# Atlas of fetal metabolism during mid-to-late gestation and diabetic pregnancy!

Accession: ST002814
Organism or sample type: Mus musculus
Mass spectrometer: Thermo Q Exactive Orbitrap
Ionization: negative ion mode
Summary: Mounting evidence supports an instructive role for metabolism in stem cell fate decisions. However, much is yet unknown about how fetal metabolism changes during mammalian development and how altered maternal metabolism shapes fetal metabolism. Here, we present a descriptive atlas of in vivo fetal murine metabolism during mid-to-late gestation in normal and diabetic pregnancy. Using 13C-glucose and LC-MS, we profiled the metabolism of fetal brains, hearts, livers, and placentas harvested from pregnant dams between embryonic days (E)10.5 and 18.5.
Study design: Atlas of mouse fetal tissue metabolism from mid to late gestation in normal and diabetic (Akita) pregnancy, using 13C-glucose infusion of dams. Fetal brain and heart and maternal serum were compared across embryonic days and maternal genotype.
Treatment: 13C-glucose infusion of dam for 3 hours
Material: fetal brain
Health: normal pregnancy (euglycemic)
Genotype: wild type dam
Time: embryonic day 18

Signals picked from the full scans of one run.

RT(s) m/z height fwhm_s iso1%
1289 234.943 3.8e4 162 -
1289 182.998 1.6e4 54 -
1289 320.888 1.2e4 145 -
1289 370.890 1.2e4 134 -
1292 194.950 1.2e5 162 -
1292 182.986 7.7e4 48 -
1292 166.060 1.3e4 30 -
1292 184.942 1.2e4 31 -
1292 185.026 1.2e4 41 -
1295 192.974 1.9e4 152 -
1295 232.935 1.3e4 172 -
1299 134.983 6.4e4 165 -
1299 173.968 1.4e4 161 -
1299 328.885 1.4e4 152 -
1302 255.917 1.8e4 161 -
1302 312.908 1.7e4 134 -
1302 447.992 1.4e4 168 -
1306 248.925 1.1e4 152 -
1309 182.943 2.9e4 41 -
1309 252.942 2.4e4 152 -
1309 388.850 1.4e4 162 -
1313 276.924 1.6e4 152 -
1313 268.918 1.4e4 134 -
1316 254.917 1.5e5 171 -
1316 183.027 4.1e4 17 -
1316 194.962 2.0e4 151 -
1319 182.896 4.2e4 48 -
1319 166.060 1.4e4 27 -
1322 276.899 2.0e4 158 -
1322 254.929 2.0e4 145 -
1322 164.045 1.2e4 85 -
1322 234.955 1.1e4 145 -
1326 208.952 1.1e4 138 -
1329 176.934 4.8e4 168 -
1329 113.034 2.1e4 148 -
1329 183.030 1.4e4 24 -
1329 75.993 1.2e4 176 -
1333 90.969 1.9e5 193 -
1333 114.950 4.4e4 182 -
1333 168.959 3.9e4 155 -
1333 232.948 2.2e4 151 -
1333 212.948 2.2e4 152 -
1333 166.059 1.7e4 20 -
1336 243.978 3.9e4 347 -
1336 251.945 2.6e4 175 -
1336 258.946 1.5e4 148 -
1336 112.934 1.1e4 152 -
1340 268.069 3.4e4 158 -
1340 123.944 2.1e4 34 -
1340 172.975 1.9e4 145 -
1340 288.068 1.9e4 155 -
1340 234.931 1.7e4 175 -
1340 138.029 1.3e4 92 -
1340 272.915 1.1e4 131 -
1340 256.914 1.1e4 158 -
1343 292.914 1.9e4 138 -
1346 74.992 6.9e4 203 -
1346 152.981 2.9e4 155 -
1346 372.873 1.7e4 161 -
1346 100.002 1.2e4 168 -
1350 238.947 1.4e4 145 -
1353 280.903 2.5e4 152 -
1353 214.932 1.9e4 138 -
1357 156.941 1.7e5 161 -
1357 140.963 1.2e5 161 13
1357 148.960 3.1e4 110 -
1357 188.952 2.2e4 127 -
1357 132.982 2.0e4 141 -
1357 190.917 1.4e4 127 -
1357 206.935 1.2e4 155 -
1357 139.049 1.2e4 155 -
1357 76.990 1.1e4 179 -
1360 180.956 1.1e5 158 13
1360 222.913 1.0e5 155 -
1360 246.928 6.7e4 158 -
1360 134.959 4.9e4 182 -
1360 136.049 4.7e4 78 -
1360 125.034 3.4e4 95 -
1360 262.905 3.0e4 137 -
1360 182.997 2.9e4 51 -
1360 122.034 2.7e4 61 -
1360 134.034 2.7e4 61 -
1360 158.974 2.5e4 161 -
1360 328.876 2.4e4 172 -
1360 127.049 2.3e4 185 -
1360 305.992 2.1e4 123 -
1360 110.034 2.1e4 65 -
1360 108.018 2.1e4 51 -
1360 97.039 2.0e4 89 -
1360 290.015 2.0e4 134 -
1360 256.889 1.9e4 134 -
1360 306.895 1.8e4 158 -
1360 152.044 1.7e4 61 -
1360 82.028 1.6e4 91 -
1360 284.046 1.4e4 78 -
1360 150.065 1.3e4 54 -
1360 123.018 1.3e4 102 -
1360 141.028 1.2e4 68 -
1360 129.037 1.1e4 288 -
1364 122.966 2.1e5 185 -
1364 188.937 1.7e5 182 -
1364 106.039 1.3e5 64 -
1364 184.966 1.3e5 196 -
1364 228.930 1.2e5 175 -
1364 140.976 8.9e4 185 -
1364 109.039 8.8e4 78 -
1364 166.955 7.3e4 185 -
1364 83.023 6.6e4 75 -
1364 206.948 6.4e4 182 -
1364 182.929 5.2e4 37 -
1364 294.901 4.5e4 31 -
1364 272.017 4.0e4 168 -
1364 132.055 3.2e4 24 -
1364 148.049 3.1e4 61 -
1364 162.958 3.1e4 158 -
1364 107.023 2.6e4 61 -
1364 334.893 2.0e4 37 -
1364 163.060 2.0e4 88 -
1364 91.028 2.0e4 61 -
1364 95.023 1.9e4 120 -
1364 124.050 1.8e4 65 -
1364 107.034 1.7e4 17 -
1364 175.060 1.6e4 78 -
1364 92.024 1.5e4 72 -
1364 138.065 1.5e4 78 -
1364 111.054 1.4e4 14 -
1364 312.912 1.4e4 17 -
1364 105.044 1.3e4 85 -
1364 120.055 1.3e4 109 -
1364 130.040 1.2e4 130 -
1364 327.982 1.2e4 58 -
1364 124.038 1.2e4 248 -
1367 312.009 5.5e4 44 -
1367 354.876 5.3e4 175 -
1367 117.927 4.0e4 26 -
1367 377.980 3.3e4 30 -
1367 376.858 2.9e4 171 -
1367 194.938 2.7e4 62 -
1367 94.968 1.8e4 74 -
1367 272.920 1.3e4 34 -
1367 393.953 1.1e4 26 -
1370 314.884 8.1e4 181 -
1370 339.197 7.1e4 20 21
1370 195.904 4.1e4 23 -
1370 332.894 3.8e4 178 -
1370 134.971 3.6e4 58 -
1370 392.860 3.3e4 37 -
1370 184.951 3.1e4 157 -
1370 414.842 3.1e4 30 -
1370 336.865 2.6e4 188 -
1370 221.153 2.3e4 26 -
1370 361.257 1.9e4 30 -
1370 315.883 1.6e4 171 -
1370 299.257 1.4e4 26 -
1370 94.981 1.2e4 62 -
1370 498.825 1.1e4 44 -
1370 110.998 1.1e4 13 -
1370 520.805 1.1e4 54 -
1374 328.922 1.7e5 178 15
1374 406.899 1.2e5 26 21
1374 154.945 9.7e4 30 -
1374 297.151 9.2e4 23 19
1374 182.987 8.6e4 26 -
1374 174.953 5.0e4 30 -
1374 292.190 3.5e4 23 -
1374 207.010 2.5e4 23 -
1374 264.158 2.1e4 33 -
1374 485.130 1.9e4 23 -
1374 148.950 1.8e4 20 -
1374 276.195 1.6e4 16 -
1374 253.143 1.3e4 16 -
1374 310.900 1.3e4 27 -
1374 436.823 1.3e4 47 -
1374 308.055 1.2e4 217 -
1374 235.132 1.2e4 16 -
1374 288.252 1.1e4 13 -
1374 525.969 1.1e4 108 -
1377 490.870 1.0e5 20 -
1377 232.923 8.3e4 26 -
1377 492.867 8.3e4 20 -
1377 173.955 8.0e4 30 16
1377 235.119 6.9e4 23 -
1377 488.873 5.7e4 20 -
1377 494.864 3.3e4 20 -
1377 272.881 3.3e4 23 -
1377 318.902 3.0e4 20 -
1377 316.905 2.1e4 16 -
1377 316.042 1.7e4 193 -
1377 143.913 1.7e4 20 -
1377 499.145 1.6e4 23 -
1377 166.045 1.6e4 51 -
1377 248.164 1.5e4 27 -
1377 233.922 1.3e4 23 -
1377 234.148 1.1e4 16 -
1380 235.179 9.4e4 23 15
1380 189.130 7.2e4 23 -
1380 235.951 4.5e4 41 -
1380 226.179 4.2e4 37 -
1380 247.180 2.9e4 20 -
1380 160.075 2.2e4 27 -
1380 236.164 1.7e4 30 -
1380 329.286 1.5e4 20 -
1380 278.185 1.3e4 13 -
1380 210.930 1.2e4 30 -
1383 182.954 9.6e4 168 -
1383 183.027 5.5e4 30 -
1383 114.934 4.9e4 132 -
1383 205.158 4.6e4 24 -
1383 248.971 4.6e4 17 -
1383 182.938 3.0e4 23 -
1383 343.061 3.0e4 70 -
1383 233.189 2.9e4 17 -
1383 208.933 2.9e4 34 -
1383 167.117 2.7e4 37 -
1383 123.900 2.6e4 45 -
1383 105.934 2.5e4 33 -
1383 133.064 2.4e4 24 -
1383 158.909 2.4e4 24 -
1383 185.025 1.7e4 54 -
1383 184.892 1.6e4 45 -
1383 195.101 1.6e4 27 -
1383 336.325 1.5e4 27 -
1383 313.929 1.3e4 30 -
1383 360.885 1.1e4 62 -
1383 156.953 1.1e4 62 -
1387 184.985 3.8e4 61 -
1387 163.110 3.1e4 17 -
1387 160.909 2.3e4 31 -
1387 166.075 1.9e4 47 -
1387 175.023 1.5e4 70 -
1387 169.085 1.4e4 171 -
1387 484.875 1.3e4 49 -
1387 183.079 1.2e4 14 -
1387 398.869 1.1e4 102 -
1390 182.896 5.0e4 17 -
1390 182.944 3.6e4 31 -
1390 192.021 1.5e4 73 -
1390 126.903 1.2e4 131 -
1390 133.012 1.1e4 128 -
1394 182.992 6.9e4 28 -
1394 411.087 4.5e4 67 19
1394 120.043 2.3e4 32 -
1394 358.878 2.0e4 160 -
1394 193.024 1.5e4 45 -
1397 184.966 5.7e4 21 -
1401 209.028 1.7e4 110 -
1401 200.910 1.6e4 100 -
1404 182.986 9.9e4 32 -
1404 182.996 2.9e4 76 -
1404 337.896 1.3e4 175 -
1408 184.936 6.6e4 78 -
1408 140.010 2.1e4 78 -
1412 224.928 1.5e4 82 -
1415 182.936 1.3e5 69 -
1415 186.931 2.8e4 129 -
1415 79.955 2.6e4 73 -
1415 116.932 2.3e4 103 -
1415 166.029 2.3e4 39 -
1415 94.969 2.2e4 56 -
1415 141.936 1.5e4 97 -
1419 139.005 4.0e4 240 -
1419 306.074 2.3e4 93 -
1422 398.018 2.3e4 83 -
1422 440.869 1.8e4 126 -
1422 136.940 1.1e4 122 -
1426 184.950 3.1e4 75 -
1426 124.005 2.7e4 135 -
1426 166.076 2.1e4 57 -
1426 94.988 2.0e4 29 -
1426 166.045 1.9e4 103 -
1426 374.041 1.8e4 94 -
1426 167.052 1.7e4 126 -
1426 91.029 1.1e4 143 -
1430 182.938 6.7e4 29 -
1430 139.936 4.8e4 122 -
1433 336.896 5.1e4 164 -
1433 396.022 4.4e4 115 -
1437 182.987 1.1e5 40 -
1437 182.946 4.6e4 36 -
1437 182.980 4.5e4 32 -
1437 106.039 4.4e4 14 -
1437 184.984 3.5e4 21 -
1437 136.946 2.9e4 112 -
1437 259.919 2.4e4 179 -
1437 109.940 1.7e4 75 -
1437 184.976 1.5e4 18 -
1440 96.983 2.1e4 159 -
1440 184.942 1.4e4 29 -
1440 260.916 1.3e4 182 -
1440 184.892 1.3e4 47 -
1444 182.954 1.0e5 233 -
1444 182.983 2.1e4 21 -
1444 166.038 1.1e4 29 -
1448 184.931 4.3e4 47 -
1448 275.933 2.6e4 185 -
1448 335.899 1.4e4 146 -
1451 183.027 3.1e4 25 -
1451 279.231 1.1e4 150 -
1455 182.995 2.9e4 25 -
1455 380.903 2.7e4 133 -
1455 257.923 2.6e4 186 -
1455 79.955 2.6e4 50 -
1455 379.906 1.3e4 168 -
1455 278.247 1.2e4 115 -
1455 77.013 1.1e4 90 -
1455 183.002 1.1e4 259 -
1458 277.929 1.7e4 189 -
1462 184.936 5.9e4 22 -
1462 182.896 4.2e4 15 -
1462 324.907 1.1e4 47 -
1462 196.095 1.1e4 68 -
1462 94.982 1.1e4 44 -
1466 402.884 1.1e4 189 -
1469 182.933 9.2e4 40 -
1473 182.995 2.4e4 79 -
1476 182.955 9.8e4 126 -
1476 301.929 1.1e4 186 -
1476 197.080 1.1e4 105 -
1480 242.959 3.2e4 147 -
1480 302.926 2.4e4 151 -
1480 169.085 1.8e4 172 -
1480 99.006 1.2e4 86 -
1480 184.976 1.1e4 36 -
1484 167.051 2.1e4 25 -
1484 210.112 1.3e4 241 -
1488 182.945 4.7e4 33 -
1488 182.981 3.9e4 26 -
1488 184.944 1.5e4 29 -
1488 241.963 1.5e4 136 -
1488 166.038 1.2e4 61 -
1491 182.978 4.1e4 36 -
1491 166.045 2.0e4 58 -
1491 163.074 1.2e4 200 -
1495 182.941 2.6e4 22 -
1495 248.580 1.1e4 122 -
1498 184.936 4.7e4 89 -
1498 184.950 3.3e4 82 -
1505 94.969 1.5e4 107 -
1523 183.027 3.0e4 50 -
1523 167.052 1.9e4 64 -
1523 185.026 1.1e4 39 -
1527 182.896 4.5e4 18 -
1527 184.941 1.3e4 82 -
1534 184.892 1.4e4 74 -
1541 182.986 1.2e5 42 -
1541 184.985 3.8e4 28 -
1541 166.074 2.3e4 60 -
1551 79.955 3.1e4 96 -
1555 185.025 1.1e4 32 -
1559 184.967 6.4e4 32 -
1569 166.064 2.3e4 440 -
1576 182.981 2.8e4 31 -
1576 184.929 2.7e4 28 -
1579 183.029 5.2e4 18 -
1579 182.944 3.8e4 32 -
1579 184.974 1.2e4 46 -
1583 182.896 3.5e4 25 -
1583 167.052 2.0e4 38 -
1583 166.037 1.2e4 18 -
1587 237.132 1.2e4 77 -
1590 182.995 2.7e4 32 -
1593 182.940 4.0e4 39 -
1597 167.052 2.2e4 35 -
1611 183.027 4.6e4 80 -
1614 182.895 4.0e4 25 -
1614 79.955 3.0e4 67 -
1618 184.994 1.1e4 35 -
1625 166.068 1.1e4 56 -
1628 166.064 1.9e4 66 -
1628 166.038 1.1e4 38 -
1632 184.950 3.5e4 133 -
1642 183.030 2.1e4 14 -
1645 182.959 2.1e5 38 -
1645 182.954 1.0e5 122 -
1645 184.936 2.0e4 35 -
1653 182.987 1.1e5 48 -
1653 182.896 4.9e4 28 -
1656 166.028 2.7e4 28 -
